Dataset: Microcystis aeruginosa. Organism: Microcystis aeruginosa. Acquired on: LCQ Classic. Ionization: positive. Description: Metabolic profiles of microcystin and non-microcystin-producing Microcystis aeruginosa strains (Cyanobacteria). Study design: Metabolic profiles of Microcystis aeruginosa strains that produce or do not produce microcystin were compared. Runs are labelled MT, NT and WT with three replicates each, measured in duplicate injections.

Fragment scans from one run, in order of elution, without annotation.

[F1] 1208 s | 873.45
+ (≤ 10 %): 533.176 / 535.308 / 592.152
++ (10–30 %): 534.247 / 595.175
+++ (> 30 %): 593.167 / 594.156

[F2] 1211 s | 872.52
+ (≤ 10 %): 534.264 / 592.146
++ (10–30 %): 533.202 / 594.203
+++ (> 30 %): 593.175

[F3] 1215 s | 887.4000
+ (≤ 10 %): 531.084 / 574.905 / 593.075 / 607.051 / 607.983 / 868.325
+++ (> 30 %): 591.047 / 609.112 / 869.150

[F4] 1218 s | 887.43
+ (≤ 10 %): 531.166 / 558.883 / 575.155 / 592.855 / 608.117
++ (10–30 %): 607.103
+++ (> 30 %): 591.049 / 609.092 / 869.059

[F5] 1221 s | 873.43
+ (≤ 10 %): 535.251 / 592.156
++ (10–30 %): 533.197 / 534.168 / 595.213
+++ (> 30 %): 593.220 / 594.184

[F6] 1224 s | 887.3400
+ (≤ 10 %): 531.163 / 558.929 / 593.220
++ (10–30 %): 607.125 / 608.148
+++ (> 30 %): 591.010 / 609.106 / 869.035

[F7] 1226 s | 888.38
+ (≤ 10 %): 531.193 / 607.113 / 608.153
++ (10–30 %): 592.085 / 610.184 / 870.154
+++ (> 30 %): 591.073 / 609.137 / 869.136

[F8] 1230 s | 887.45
+ (≤ 10 %): 531.009
++ (10–30 %): 607.077 / 608.068
+++ (> 30 %): 591.056 / 609.102 / 869.108

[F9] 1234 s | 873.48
+ (≤ 10 %): 533.168 / 535.289 / 871.637
++ (10–30 %): 534.184 / 595.199
+++ (> 30 %): 593.166 / 594.155

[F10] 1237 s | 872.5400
+ (≤ 10 %): 534.207 / 592.234
++ (10–30 %): 533.226
+++ (> 30 %): 593.182 / 594.225

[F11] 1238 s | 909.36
+ (≤ 10 %): 537.209 / 555.075 / 630.408 / 632.050
++ (10–30 %): 587.060 / 613.001
+++ (> 30 %): 631.023

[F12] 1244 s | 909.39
+ (≤ 10 %): 537.306 / 554.931 / 587.070 / 614.115
++ (10–30 %): 612.992 / 632.066
+++ (> 30 %): 631.012

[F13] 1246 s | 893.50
+ (≤ 10 %): 537.250 / 570.072 / 582.858 / 613.300 / 621.041 / 777.093 / 844.346 / 849.239 / 891.904
++ (10–30 %): 540.156 / 613.961 / 615.959
+++ (> 30 %): 539.159 / 614.980

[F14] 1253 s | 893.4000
+ (≤ 10 %): 540.151 / 570.025 / 580.560 / 582.512 / 613.174 / 615.934
++ (10–30 %): 614.062
+++ (> 30 %): 539.174 / 614.950

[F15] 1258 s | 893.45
+ (≤ 10 %): 540.266 / 569.966 / 592.973 / 615.939
++ (10–30 %): 613.924
+++ (> 30 %): 539.177 / 614.918

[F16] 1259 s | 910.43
+ (≤ 10 %): 555.233 / 587.030 / 588.052 / 614.025
++ (10–30 %): 613.017
+++ (> 30 %): 631.037 / 632.053

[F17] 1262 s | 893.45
+ (≤ 10 %): 540.270 / 582.148 / 582.977 / 615.914
++ (10–30 %): 613.986
+++ (> 30 %): 539.147 / 614.930

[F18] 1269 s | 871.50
+ (≤ 10 %): 534.238
++ (10–30 %): 592.157 / 594.179
+++ (> 30 %): 533.183 / 593.130

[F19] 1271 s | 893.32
++ (10–30 %): 614.088
+++ (> 30 %): 539.151 / 614.953

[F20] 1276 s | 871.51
+ (≤ 10 %): 534.268
++ (10–30 %): 592.215 / 594.128
+++ (> 30 %): 533.204 / 593.150

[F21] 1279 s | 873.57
+ (≤ 10 %): 535.234 / 592.371
++ (10–30 %): 533.319 / 534.215
+++ (> 30 %): 593.209 / 594.177 / 595.181

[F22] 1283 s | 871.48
+ (≤ 10 %): 534.140
++ (10–30 %): 592.167 / 594.179
+++ (> 30 %): 533.172 / 593.133

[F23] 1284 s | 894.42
+ (≤ 10 %): 582.379
++ (10–30 %): 540.206 / 614.013 / 616.004
+++ (> 30 %): 539.187 / 614.974

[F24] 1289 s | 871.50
+ (≤ 10 %): 534.223
++ (10–30 %): 592.202 / 594.123
+++ (> 30 %): 533.206 / 593.149

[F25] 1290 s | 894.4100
+ (≤ 10 %): 582.389
++ (10–30 %): 540.223 / 614.077 / 615.947
+++ (> 30 %): 539.198 / 614.949

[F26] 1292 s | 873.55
+ (≤ 10 %): 535.186 / 592.253
++ (10–30 %): 533.194 / 534.197 / 595.239
+++ (> 30 %): 593.184 / 594.211

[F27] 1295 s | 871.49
+ (≤ 10 %): 534.185 / 594.215
++ (10–30 %): 592.134
+++ (> 30 %): 533.178 / 593.148

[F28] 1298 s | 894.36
+ (≤ 10 %): 582.735
++ (10–30 %): 540.191 / 613.946 / 615.938
+++ (> 30 %): 539.182 / 614.949

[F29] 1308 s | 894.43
+ (≤ 10 %): 582.466 / 583.371
++ (10–30 %): 540.201 / 614.067 / 615.958
+++ (> 30 %): 539.182 / 614.973

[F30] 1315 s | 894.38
++ (10–30 %): 540.193 / 582.522 / 614.001 / 615.976
+++ (> 30 %): 539.184 / 614.969

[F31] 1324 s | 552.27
+ (≤ 10 %): 177.035 / 209.171 / 270.160 / 301.169 / 319.162 / 342.169 / 358.904 / 372.198 / 388.903 / 394.132 / 396.686 / 399.361 / 455.428 / 458.320 / 494.792 / 534.805 / 537.380
++ (10–30 %): 305.984 / 415.050 / 459.404 / 509.595
+++ (> 30 %): 460.093

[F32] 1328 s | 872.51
+ (≤ 10 %): 870.686
++ (10–30 %): 533.197 / 534.223 / 592.229
+++ (> 30 %): 593.152 / 594.178

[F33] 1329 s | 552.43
+ (≤ 10 %): 209.113 / 223.030 / 237.066 / 248.947 / 250.032 / 276.936 / 359.298 / 360.160 / 371.152 / 396.049 / 399.285 / 406.712 / 415.870 / 459.146 / 519.035 / 520.953 / 523.981 / 537.253
++ (10–30 %): 370.057 / 472.180 / 534.779
+++ (> 30 %): 460.090

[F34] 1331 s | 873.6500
+ (≤ 10 %): 535.297 / 596.054 / 871.564
++ (10–30 %): 533.279 / 534.196
+++ (> 30 %): 593.188 / 594.137 / 595.177

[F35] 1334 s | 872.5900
+ (≤ 10 %): 534.198 / 592.223
++ (10–30 %): 533.220
+++ (> 30 %): 593.173 / 594.183

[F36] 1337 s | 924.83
+ (≤ 10 %): 367.799 / 536.898 / 586.172 / 609.918 / 645.997 / 893.181
++ (10–30 %): 325.808 / 372.283 / 429.706 / 444.291 / 571.183 / 576.795 / 613.360 / 615.257 / 628.070 / 799.274 / 887.818 / 924.831
+++ (> 30 %): 354.854 / 644.743 / 646.824 / 923.159

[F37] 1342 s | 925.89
++ (10–30 %): 308.690 / 325.974 / 370.653 / 382.433 / 445.741 / 592.152 / 629.345 / 646.049 / 648.120 / 651.709 / 838.053 / 881.398
+++ (> 30 %): 297.998 / 307.784 / 354.813 / 355.796 / 428.885 / 429.766 / 502.654 / 503.784 / 646.988 / 889.319

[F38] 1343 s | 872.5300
+ (≤ 10 %): 592.193
++ (10–30 %): 533.193 / 534.194
+++ (> 30 %): 593.191 / 594.186

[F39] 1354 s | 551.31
+ (≤ 10 %): 199.079 / 202.984 / 209.105 / 261.104 / 266.855 / 279.072 / 306.181 / 308.911 / 321.090 / 343.076 / 361.005 / 385.165 / 412.941 / 443.102 / 444.073 / 494.140 / 535.166 / 536.107
++ (10–30 %): 254.934 / 347.043 / 459.130
+++ (> 30 %): 458.099

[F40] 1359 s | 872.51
++ (10–30 %): 534.217 / 592.241
+++ (> 30 %): 533.187 / 593.184 / 594.141

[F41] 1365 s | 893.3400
+ (≤ 10 %): 538.046 / 540.271 / 582.519
++ (10–30 %): 613.967
+++ (> 30 %): 539.174 / 614.917

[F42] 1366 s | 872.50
+ (≤ 10 %): 534.219 / 592.177
++ (10–30 %): 533.211
+++ (> 30 %): 593.171 / 594.170

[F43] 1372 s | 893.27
+ (≤ 10 %): 582.771
++ (10–30 %): 614.128
+++ (> 30 %): 539.185 / 614.928

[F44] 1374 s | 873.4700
+ (≤ 10 %): 535.215 / 592.290
++ (10–30 %): 533.196 / 534.204 / 595.180
+++ (> 30 %): 593.201 / 594.193

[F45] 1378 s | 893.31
+ (≤ 10 %): 570.101 / 582.782
++ (10–30 %): 614.020
+++ (> 30 %): 539.174 / 614.939

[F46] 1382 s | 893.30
+ (≤ 10 %): 570.056 / 582.661
++ (10–30 %): 613.927
+++ (> 30 %): 539.198 / 614.931

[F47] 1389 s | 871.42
+ (≤ 10 %): 519.158 / 520.131 / 534.184 / 548.130 / 594.142
++ (10–30 %): 592.161
+++ (> 30 %): 533.199 / 593.136

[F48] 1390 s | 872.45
+ (≤ 10 %): 534.242 / 592.188
+++ (> 30 %): 533.240 / 593.167 / 594.191

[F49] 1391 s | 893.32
+ (≤ 10 %): 582.754
++ (10–30 %): 614.006
+++ (> 30 %): 539.161 / 614.949

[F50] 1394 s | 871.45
+ (≤ 10 %): 519.265 / 534.213
++ (10–30 %): 592.191 / 594.120
+++ (> 30 %): 533.184 / 593.147

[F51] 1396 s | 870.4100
+ (≤ 10 %): 519.263 / 520.130 / 548.046 / 591.204
++ (10–30 %): 592.135
+++ (> 30 %): 533.142 / 593.125

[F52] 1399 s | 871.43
+ (≤ 10 %): 534.201 / 548.011
++ (10–30 %): 592.100 / 594.125
+++ (> 30 %): 533.167 / 593.131

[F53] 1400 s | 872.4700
+ (≤ 10 %): 534.227
++ (10–30 %): 592.182
+++ (> 30 %): 533.229 / 593.192 / 594.194

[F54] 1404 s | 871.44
+ (≤ 10 %): 519.205 / 520.108 / 534.178 / 548.057 / 591.335 / 594.177
++ (10–30 %): 592.197
+++ (> 30 %): 533.176 / 593.164

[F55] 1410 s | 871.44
+ (≤ 10 %): 519.228 / 520.175 / 534.199 / 548.098 / 591.169
++ (10–30 %): 592.157 / 594.187
+++ (> 30 %): 533.199 / 593.113

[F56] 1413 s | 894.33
+ (≤ 10 %): 538.110 / 582.612
++ (10–30 %): 540.193 / 613.950 / 615.960
+++ (> 30 %): 539.209 / 614.902

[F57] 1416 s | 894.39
+ (≤ 10 %): 538.631 / 582.630
++ (10–30 %): 540.193 / 614.017 / 615.961
+++ (> 30 %): 539.242 / 614.944

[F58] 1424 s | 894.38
+ (≤ 10 %): 582.561 / 583.525
++ (10–30 %): 540.169 / 613.942 / 616.009
+++ (> 30 %): 539.199 / 614.970

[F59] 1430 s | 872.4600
+ (≤ 10 %): 592.171
++ (10–30 %): 533.188 / 534.202
+++ (> 30 %): 593.143 / 594.170

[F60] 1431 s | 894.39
+ (≤ 10 %): 538.413 / 582.643 / 583.580
++ (10–30 %): 540.213 / 614.032 / 615.943
+++ (> 30 %): 539.185 / 614.941
